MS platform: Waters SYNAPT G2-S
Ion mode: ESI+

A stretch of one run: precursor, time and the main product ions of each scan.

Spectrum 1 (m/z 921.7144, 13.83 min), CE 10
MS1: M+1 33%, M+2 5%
{"ions": [[921.7148, 100], [224.8141, 31], [904.7311, 8], [911.5496, 6], [689.8182, 5], [805.0359, 4], [678.5674, 4], [903.7539, 4], [547.4353, 3], [575.5057, 3], [151.1799, 3], [175.9505, 3], [233.2823, 3], [248.0523, 3], [334.0456, 3], [637.8405, 3], [640.0334, 3], [776.0727, 3], [847.7614, 3], [342.0616, 3], [353.1973, 3], [402.4295, 3]]}

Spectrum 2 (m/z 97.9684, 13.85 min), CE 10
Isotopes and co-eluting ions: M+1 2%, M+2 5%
{"ions": [[58.9862, 100], [77.3503, 100], [52.8466, 94], [84.0417, 94], [64.2040, 88]]}

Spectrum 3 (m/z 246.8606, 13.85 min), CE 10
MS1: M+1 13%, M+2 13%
{"ions": [[189.8597, 100], [167.9118, 50], [213.8865, 43], [149.9036, 40], [150.0663, 38], [208.9105, 38], [207.1421, 35], [100.9255, 33], [172.9231, 30], [170.0749, 28], [67.9346, 25], [84.9940, 25], [98.9110, 25], [116.9198, 25], [74.9682, 23]]}

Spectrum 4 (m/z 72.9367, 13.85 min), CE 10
{"ions": [[52.6342, 100]]}

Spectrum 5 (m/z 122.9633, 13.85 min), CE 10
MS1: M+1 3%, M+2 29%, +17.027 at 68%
{"ions": [[63.1896, 100], [74.4266, 86], [75.6871, 80], [76.4189, 73], [89.8752, 73], [103.0176, 73], [88.4657, 68], [119.4174, 64]]}

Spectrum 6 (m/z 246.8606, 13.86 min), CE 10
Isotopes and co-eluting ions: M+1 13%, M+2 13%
{"ions": [[172.8880, 100], [164.9174, 98], [190.9308, 96], [147.9140, 73], [190.0990, 62], [100.9255, 46], [190.9069, 46], [213.8863, 41], [232.1161, 41], [127.8633, 30], [108.9130, 27], [149.9040, 27], [197.1063, 27], [136.8438, 25]]}

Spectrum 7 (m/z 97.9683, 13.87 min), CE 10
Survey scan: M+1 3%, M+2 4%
{"ions": [[69.6086, 100], [85.5487, 42], [52.4042, 40], [57.3640, 38], [62.5123, 38], [67.3382, 38], [69.2641, 36], [84.1997, 36], [87.5450, 35], [51.3859, 33], [85.5528, 33]]}

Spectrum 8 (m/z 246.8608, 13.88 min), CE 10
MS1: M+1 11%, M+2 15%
{"ions": [[113.9064, 100], [167.9124, 99], [149.9077, 58], [204.8337, 48], [208.9094, 40], [68.9918, 32], [172.0880, 32], [187.9053, 32], [132.9033, 30], [134.0419, 30], [167.9191, 29]]}

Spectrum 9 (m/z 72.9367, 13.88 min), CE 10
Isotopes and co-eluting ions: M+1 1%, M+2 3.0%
{"ions": [[57.9893, 100], [53.1712, 23], [66.9748, 23], [63.2532, 22], [68.7959, 22]]}

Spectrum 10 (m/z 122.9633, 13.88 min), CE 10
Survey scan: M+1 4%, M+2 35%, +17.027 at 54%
{"ions": [[77.4137, 100], [64.1056, 91], [82.7026, 85], [91.4774, 85], [79.1112, 79], [103.4084, 79]]}

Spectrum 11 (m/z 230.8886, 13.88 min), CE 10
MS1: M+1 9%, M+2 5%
{"ions": [[173.8941, 100], [150.9140, 96], [158.0953, 88], [189.9298, 78], [175.9235, 69], [137.9582, 41], [192.9021, 33], [65.9387, 31], [193.9355, 31], [69.9464, 31]]}

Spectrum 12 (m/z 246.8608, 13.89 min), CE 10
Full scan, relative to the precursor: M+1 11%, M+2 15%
{"ions": [[149.9047, 100], [144.9162, 60], [190.9274, 44], [201.8855, 42], [206.9158, 35], [83.9176, 35], [122.8462, 35], [184.1777, 33]]}

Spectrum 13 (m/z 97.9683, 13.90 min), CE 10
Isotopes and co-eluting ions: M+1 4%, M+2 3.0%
{"ions": [[66.2692, 100], [68.7891, 67], [93.1216, 67], [66.9469, 62], [81.8698, 58]]}

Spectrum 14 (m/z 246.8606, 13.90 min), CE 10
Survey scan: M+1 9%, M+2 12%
{"ions": [[168.9074, 100], [200.8250, 72], [190.9310, 63], [132.9057, 48], [100.9250, 43], [134.1224, 28], [63.9407, 26], [180.1471, 26], [237.8934, 26]]}

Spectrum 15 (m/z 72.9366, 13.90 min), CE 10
{"ions": [[56.0301, 100], [68.3130, 100], [66.8737, 98], [68.7307, 93]]}

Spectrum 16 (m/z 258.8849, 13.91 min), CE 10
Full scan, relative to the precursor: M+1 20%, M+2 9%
{"ions": [[219.8897, 100], [218.9383, 92], [166.1566, 75], [70.8981, 73], [128.8720, 69], [174.8019, 67], [192.9004, 67], [116.0467, 62], [166.1764, 62], [194.8896, 62], [234.2680, 62], [177.9802, 58], [191.9743, 58], [194.9593, 58], [201.8839, 58], [218.8643, 58]]}

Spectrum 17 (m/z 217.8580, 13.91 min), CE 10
{"ions": [[64.0089, 100], [155.0940, 100], [134.9534, 99], [121.1038, 83], [180.0456, 83], [184.8941, 83], [100.0646, 78], [105.8607, 78]]}

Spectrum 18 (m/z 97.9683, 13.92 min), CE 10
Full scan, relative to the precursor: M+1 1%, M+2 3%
{"ions": [[66.9713, 100], [69.8995, 100], [90.2302, 100], [62.0835, 100], [55.2235, 93], [64.8553, 93], [80.3024, 93]]}

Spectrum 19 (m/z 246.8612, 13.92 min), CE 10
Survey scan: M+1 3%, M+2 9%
{"ions": [[160.1178, 100], [144.9778, 95], [111.8922, 82], [149.9106, 77], [208.9422, 58], [189.8617, 55], [158.9323, 37], [149.9039, 37], [188.1180, 35], [132.9022, 32], [173.9910, 31], [168.0282, 26], [54.0679, 24], [72.9688, 24], [147.9203, 24], [167.9134, 24], [191.9314, 24], [232.7791, 24], [61.9339, 23], [109.1234, 23], [110.9769, 23]]}

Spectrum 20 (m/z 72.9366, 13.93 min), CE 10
{"ions": [[67.9250, 100], [52.8401, 9], [60.8053, 9], [55.7207, 8]]}

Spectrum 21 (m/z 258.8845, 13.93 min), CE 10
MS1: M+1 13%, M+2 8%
{"ions": [[244.8018, 100], [201.8841, 71], [218.9359, 60], [127.8600, 53], [134.9180, 47], [129.8815, 45], [201.9030, 40], [129.8464, 36], [168.2115, 36], [216.7817, 36], [250.9906, 36], [127.8640, 20]]}

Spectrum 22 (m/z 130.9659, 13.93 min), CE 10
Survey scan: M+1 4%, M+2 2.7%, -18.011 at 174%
{"ions": [[71.9305, 100], [52.7807, 80], [118.5124, 80], [68.0763, 75], [94.0369, 75]]}

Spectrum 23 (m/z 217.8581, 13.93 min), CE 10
{"ions": [[96.9593, 100], [176.1563, 100], [68.2460, 94], [124.4865, 94], [70.7273, 88], [75.8276, 88], [81.6837, 88], [109.3171, 88], [166.4831, 88], [71.4421, 85], [67.1384, 82], [137.3709, 82]]}

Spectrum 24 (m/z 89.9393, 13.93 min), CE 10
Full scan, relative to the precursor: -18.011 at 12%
{"ions": [[76.6924, 100], [84.4164, 100]]}

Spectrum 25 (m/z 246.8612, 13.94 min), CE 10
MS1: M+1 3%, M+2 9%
{"ions": [[190.9341, 100], [132.9024, 93], [177.9698, 79], [167.9162, 75], [168.8624, 71], [219.9731, 71], [211.1842, 54], [236.7977, 54], [99.0440, 50], [123.8290, 50], [149.9049, 50], [209.2424, 50]]}

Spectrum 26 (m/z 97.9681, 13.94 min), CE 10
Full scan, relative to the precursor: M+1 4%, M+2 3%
{"ions": [[53.5146, 100], [52.7135, 44], [88.2845, 41]]}

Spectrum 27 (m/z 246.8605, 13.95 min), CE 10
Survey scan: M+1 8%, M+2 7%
{"ions": [[149.9062, 100], [167.9165, 36], [155.8561, 35], [144.9180, 32], [132.9049, 32], [133.1125, 30], [140.9103, 30], [172.9174, 26], [219.9706, 25], [150.9160, 24], [113.9090, 21], [68.9018, 19], [97.0894, 19], [54.9348, 18], [241.0809, 18]]}

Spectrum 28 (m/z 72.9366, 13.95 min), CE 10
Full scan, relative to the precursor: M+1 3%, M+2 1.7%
{"ions": [[51.0073, 100], [54.9302, 100], [55.2159, 100], [67.5885, 100]]}

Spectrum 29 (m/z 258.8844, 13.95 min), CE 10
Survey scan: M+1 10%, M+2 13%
{"ions": [[216.7920, 100], [190.2327, 58], [201.8824, 57], [156.8614, 54], [171.8531, 43], [176.9495, 39], [174.8771, 34], [209.9019, 34], [113.9068, 31], [170.8649, 31], [213.8648, 28], [132.9039, 25], [78.0947, 22], [81.0273, 22], [177.9480, 22], [99.9705, 21], [185.1102, 21]]}

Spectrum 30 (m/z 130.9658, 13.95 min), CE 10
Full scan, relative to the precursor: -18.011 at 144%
{"ions": [[89.9367, 100], [83.3317, 67], [102.0583, 67], [70.1514, 62], [114.6540, 62], [128.8849, 62], [84.1817, 58], [111.7599, 58], [113.3074, 58]]}

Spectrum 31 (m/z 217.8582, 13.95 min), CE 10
{"ions": [[191.0700, 100], [162.8289, 81], [132.0270, 71], [135.9683, 60], [171.1485, 48], [97.9314, 45]]}

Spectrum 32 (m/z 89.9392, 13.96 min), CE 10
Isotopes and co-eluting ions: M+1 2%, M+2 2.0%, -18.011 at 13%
{"ions": [[60.2073, 100], [62.5961, 94], [71.4220, 94], [53.7948, 88]]}

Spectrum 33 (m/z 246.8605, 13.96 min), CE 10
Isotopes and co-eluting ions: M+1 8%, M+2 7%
{"ions": [[144.9177, 100], [188.9030, 53], [167.9146, 47], [209.0019, 38], [113.9066, 30], [142.8716, 30], [189.8608, 30], [149.9222, 28], [170.0590, 27], [190.9296, 25], [207.9444, 25], [152.0944, 23], [161.0955, 22], [182.8322, 22]]}

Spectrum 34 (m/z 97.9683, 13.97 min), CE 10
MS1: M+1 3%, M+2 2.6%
{"ions": [[94.6573, 100], [51.9200, 24], [78.9448, 16], [52.4591, 15], [63.3157, 15]]}

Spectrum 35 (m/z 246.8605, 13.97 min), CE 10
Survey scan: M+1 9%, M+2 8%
{"ions": [[149.9048, 100], [127.8645, 84], [190.9318, 78], [194.1779, 50], [145.9115, 35], [157.8933, 30], [127.8691, 29], [150.9157, 28], [54.9323, 26], [191.7775, 26], [198.8662, 26]]}

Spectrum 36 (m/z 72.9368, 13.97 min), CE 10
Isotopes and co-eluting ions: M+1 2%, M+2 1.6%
{"ions": [[68.0180, 100], [70.8333, 94]]}

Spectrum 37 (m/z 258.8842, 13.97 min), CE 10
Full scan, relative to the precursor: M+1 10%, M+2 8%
{"ions": [[201.8887, 100], [194.8260, 91], [143.8590, 71], [149.0819, 56], [97.9704, 44], [129.8797, 36], [69.0550, 29], [168.8181, 27], [221.8901, 27], [80.8968, 25], [86.9358, 25], [129.8414, 25], [159.9229, 25]]}

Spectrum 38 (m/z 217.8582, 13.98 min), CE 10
{"ions": [[97.9303, 100], [179.9911, 83], [136.9279, 79], [96.9486, 71], [155.9243, 67], [55.9641, 58], [61.9133, 58]]}

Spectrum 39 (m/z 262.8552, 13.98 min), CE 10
{"ions": [[129.8765, 100], [104.0442, 95], [67.2129, 79], [82.3785, 79], [88.0916, 79], [109.4771, 79], [180.7631, 79], [83.2917, 74], [84.4184, 74], [150.2569, 74]]}

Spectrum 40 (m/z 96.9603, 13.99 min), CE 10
{"ions": [[72.5936, 100]]}

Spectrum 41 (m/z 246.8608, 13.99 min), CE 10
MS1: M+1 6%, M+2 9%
{"ions": [[149.9061, 100], [132.9040, 51], [130.9044, 24], [133.9013, 23], [167.9220, 23], [189.8606, 23], [120.9447, 17], [134.0314, 17], [61.0556, 16], [111.1485, 16], [119.1572, 16], [130.9119, 16]]}

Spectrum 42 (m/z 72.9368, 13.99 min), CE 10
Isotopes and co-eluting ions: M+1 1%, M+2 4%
{"ions": [[65.9654, 100], [53.1053, 95]]}

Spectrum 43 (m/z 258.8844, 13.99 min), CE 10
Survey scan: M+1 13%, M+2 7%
{"ions": [[107.0825, 100], [149.9250, 93], [187.8303, 89], [63.8924, 56], [72.0507, 56], [175.9852, 56], [237.9833, 56], [244.7925, 56], [242.8180, 52]]}

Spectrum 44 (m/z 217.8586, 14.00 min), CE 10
{"ions": [[204.0805, 100], [104.0315, 32], [110.1191, 27], [174.2015, 27], [215.8977, 27]]}

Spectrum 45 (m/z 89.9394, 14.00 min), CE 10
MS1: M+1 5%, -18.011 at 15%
{"ions": [[68.2414, 100]]}

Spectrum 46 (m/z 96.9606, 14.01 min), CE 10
{"ions": [[86.9572, 100], [56.3306, 50], [77.6482, 50], [92.2471, 50], [86.7719, 47]]}

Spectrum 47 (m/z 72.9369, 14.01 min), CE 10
{"ions": [[52.0694, 100]]}

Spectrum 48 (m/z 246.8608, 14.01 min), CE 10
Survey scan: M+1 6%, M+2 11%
{"ions": [[190.9308, 100], [149.9066, 66], [206.8279, 40], [204.8899, 34], [201.8829, 28], [167.9134, 27], [132.9035, 23], [144.8614, 17], [59.9563, 16], [79.0736, 16], [81.8906, 15], [110.0682, 15]]}

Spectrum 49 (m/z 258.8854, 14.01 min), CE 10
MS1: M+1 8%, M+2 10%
{"ions": [[201.8885, 100], [127.8622, 88], [189.8651, 81], [218.1780, 77], [112.9904, 73], [218.8692, 69], [229.1077, 69], [171.8547, 65], [244.9000, 62], [157.8981, 58], [201.7676, 58]]}

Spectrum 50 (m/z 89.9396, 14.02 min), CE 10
{"ions": [[75.4401, 100], [51.0434, 78]]}

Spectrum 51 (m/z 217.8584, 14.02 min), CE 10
{"ions": [[137.9890, 100], [157.9485, 35], [105.8584, 31], [190.0051, 31], [203.8553, 29], [63.9879, 27], [158.9186, 27], [159.8013, 27]]}

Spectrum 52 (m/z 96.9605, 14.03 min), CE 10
{"ions": [[55.7874, 100], [60.6116, 93], [62.9511, 93], [64.4950, 93], [71.4586, 93]]}

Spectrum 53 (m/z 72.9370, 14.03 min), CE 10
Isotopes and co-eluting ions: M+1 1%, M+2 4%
{"ions": [[52.4124, 100], [63.8490, 66]]}

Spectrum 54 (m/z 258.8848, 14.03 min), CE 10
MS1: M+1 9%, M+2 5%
{"ions": [[157.8968, 100], [94.0456, 79], [236.8748, 55], [140.9389, 49], [201.8770, 47], [164.8885, 45], [171.8517, 45], [93.8742, 40], [196.8764, 36], [129.8812, 34], [218.8673, 32], [139.9573, 31], [113.9071, 30], [141.8172, 30], [175.7901, 30], [89.9622, 28], [222.1306, 28], [128.8746, 26], [147.9579, 26], [177.1357, 26]]}

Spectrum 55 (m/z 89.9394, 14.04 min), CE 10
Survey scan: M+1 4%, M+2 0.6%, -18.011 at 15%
{"ions": [[82.2638, 100], [84.2355, 91]]}

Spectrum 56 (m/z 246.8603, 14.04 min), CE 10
{"ions": [[149.9044, 100], [145.8752, 80], [167.9155, 70], [190.8640, 32], [180.8924, 30], [221.8403, 30], [116.8367, 28]]}

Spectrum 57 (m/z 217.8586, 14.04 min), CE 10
{"ions": [[136.9231, 100], [135.9241, 62], [150.9118, 35], [83.9292, 25], [208.0224, 25]]}

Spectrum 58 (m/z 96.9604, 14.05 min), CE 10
{"ions": [[93.0788, 100], [65.2392, 43], [76.5289, 36], [75.6039, 34], [68.5849, 32]]}

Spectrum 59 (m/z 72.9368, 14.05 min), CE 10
{"ions": [[68.9755, 100], [52.8897, 88], [67.3176, 88]]}

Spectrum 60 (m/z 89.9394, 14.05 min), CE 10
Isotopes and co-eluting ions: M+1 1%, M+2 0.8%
{"ions": [[58.6362, 100], [55.5724, 93]]}

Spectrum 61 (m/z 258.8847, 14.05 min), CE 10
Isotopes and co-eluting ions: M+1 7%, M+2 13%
{"ions": [[171.8551, 100], [131.0641, 76], [189.8636, 62], [157.9199, 53], [195.9536, 53], [139.8745, 47], [157.8720, 41], [129.8812, 35], [173.8487, 34], [72.9368, 28], [188.1547, 28], [197.0950, 28], [122.8892, 22], [145.9216, 22], [181.1801, 22], [201.8861, 22], [139.8590, 21]]}

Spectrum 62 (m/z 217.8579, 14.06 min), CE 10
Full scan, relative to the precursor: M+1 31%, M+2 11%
{"ions": [[118.9177, 100], [103.9024, 84], [104.8565, 79], [173.7997, 79], [73.9546, 74], [106.0902, 74], [116.8721, 74]]}

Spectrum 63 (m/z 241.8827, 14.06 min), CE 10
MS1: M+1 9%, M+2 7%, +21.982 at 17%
{"ions": [[172.8599, 100], [201.9694, 100], [127.8641, 97], [111.8662, 97], [59.9296, 83], [116.9523, 78], [185.8899, 72], [225.8860, 64], [114.9709, 61], [113.9591, 56], [142.8722, 47], [112.9564, 44], [174.8541, 44], [88.0974, 42], [202.8682, 42], [89.0606, 41], [93.0709, 39], [146.9746, 39], [155.8602, 39], [222.0850, 39]]}
